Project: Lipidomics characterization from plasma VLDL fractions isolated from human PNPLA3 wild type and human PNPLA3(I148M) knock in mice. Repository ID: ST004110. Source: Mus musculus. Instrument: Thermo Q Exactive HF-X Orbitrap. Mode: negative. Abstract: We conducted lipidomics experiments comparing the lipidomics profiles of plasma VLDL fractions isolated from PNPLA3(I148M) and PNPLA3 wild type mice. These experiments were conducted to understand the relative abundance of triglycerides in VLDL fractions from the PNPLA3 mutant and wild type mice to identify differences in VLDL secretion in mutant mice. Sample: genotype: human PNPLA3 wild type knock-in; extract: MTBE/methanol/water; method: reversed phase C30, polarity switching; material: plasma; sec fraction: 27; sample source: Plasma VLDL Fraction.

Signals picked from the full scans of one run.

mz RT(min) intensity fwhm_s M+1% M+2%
526.8173 14.32 8.9e4 9 - -
375.1525 14.32 8.2e4 9 - -
544.8528 14.32 8.1e4 11 - -
1045.5205 14.32 7.7e4 8 - -
457.3892 14.32 7.4e4 13 - -
472.9364 14.33 2.8e5 16 - -
483.4429 14.33 2.0e5 46 - -
506.8726 14.33 1.4e5 35 - -
534.8675 14.33 1.3e5 31 - -
505.9039 14.33 1.3e5 29 - -
216.1179 14.33 1.2e5 24 - -
968.5732 14.33 1.1e5 7 - -
731.6238 14.33 9.9e4 39 - -
1126.5444 14.33 7.2e4 7 - -
248.9450 14.35 2.8e5 29 - -
466.9451 14.35 2.2e5 33 - -
793.6307 14.35 2.0e5 51 - -
581.5279 14.35 1.9e5 10 - -
236.9298 14.35 1.2e5 15 - -
777.6359 14.35 1.0e5 18 - -
912.5532 14.35 1.0e5 15 - -
815.6047 14.35 9.3e4 14 - -
564.8958 14.35 9.1e4 32 - -
225.8970 14.35 8.8e4 17 - -
716.5252 14.36 2.4e5 9 40 -
572.8226 14.36 1.2e5 38 - -
602.8533 14.36 1.0e5 31 - -
315.1035 14.36 7.8e4 8 - -
496.8506 14.36 7.6e4 20 - -
600.8543 14.36 7.5e4 11 - -
247.7944 14.36 7.4e4 6 - -
296.9823 14.38 8.5e4 6 - -
1058.5558 14.39 1.3e5 11 - -
583.5305 14.39 1.1e5 47 - -
748.5302 14.39 9.3e4 9 - -
385.1346 14.39 8.2e4 36 - -
249.1207 14.39 7.6e4 9 - -
311.1690 14.39 7.4e4 18 - -
312.0429 14.41 2.7e5 8 - -
399.1505 14.41 1.0e5 6 - -
316.9485 14.41 9.1e4 8 - -
992.5752 14.41 8.6e4 13 - -
383.0804 14.42 2.9e5 10 - -
853.6463 14.42 2.3e5 8 - -
892.6088 14.42 7.7e4 5 - -
345.9829 14.42 7.1e4 9 - -
1095.8548 14.44 3.3e5 10 74 34
1017.8392 14.44 1.1e5 5 66 -
743.5435 14.45 7.7e4 7 - -
425.4007 14.48 1.4e5 65 - -
474.9077 14.48 1.3e5 17 - -
294.1795 14.48 9.5e4 63 - -
248.8285 14.48 9.5e4 18 - -
742.5407 14.48 9.1e4 16 - -
701.5857 14.48 8.3e4 46 - -
249.1164 14.48 7.6e4 10 - -
688.9588 14.49 2.2e5 52 - -
499.4362 14.49 2.0e5 42 - -
1075.8867 14.49 1.8e5 7 70 -
490.8590 14.49 1.4e5 15 - -
301.1153 14.49 1.2e5 19 - -
434.9809 14.49 1.1e5 12 - -
830.1709 14.49 1.1e5 3 - -
517.9221 14.49 8.8e4 13 - -
914.5568 14.49 8.1e4 10 - -
521.9163 14.49 8.0e4 21 - -
224.9765 14.51 1.5e5 29 - -
690.9560 14.51 1.4e5 58 - -
460.8922 14.51 1.3e5 55 - -
469.9460 14.51 8.3e4 31 - -
1021.5196 14.51 8.2e4 10 - -
913.6052 14.52 3.0e5 10 71 -
244.1136 14.52 2.9e5 55 - -
207.8988 14.52 2.9e5 10 - -
514.9219 14.52 2.4e5 28 - -
207.9051 14.52 1.8e5 11 - -
504.8772 14.52 1.4e5 17 - -
584.8415 14.52 1.3e5 30 - -
945.5764 14.52 1.2e5 11 - -
530.9348 14.52 1.1e5 18 - -
1035.5639 14.52 1.1e5 13 - -
944.5753 14.52 1.1e5 10 - -
236.1056 14.52 1.0e5 29 - -
229.0374 14.52 9.9e4 7 - -
428.9642 14.52 8.9e4 26 - -
436.9523 14.52 7.9e4 6 - -
540.8357 14.52 7.6e4 31 - -
820.5646 14.54 3.4e5 10 71 47
960.5523 14.54 2.8e5 12 65 -
556.8715 14.54 1.8e5 48 - -
480.9608 14.54 1.5e5 13 - -
494.8529 14.54 1.5e5 9 - -
847.5830 14.54 1.1e5 10 - -
329.1585 14.54 1.1e5 39 - -
981.5934 14.54 9.2e4 17 - -
424.9340 14.54 8.9e4 44 - -
542.8311 14.54 8.8e4 16 - -
303.1320 14.54 8.6e4 15 - -
888.5522 14.54 7.9e4 12 - -
276.1036 14.54 7.4e4 10 - -
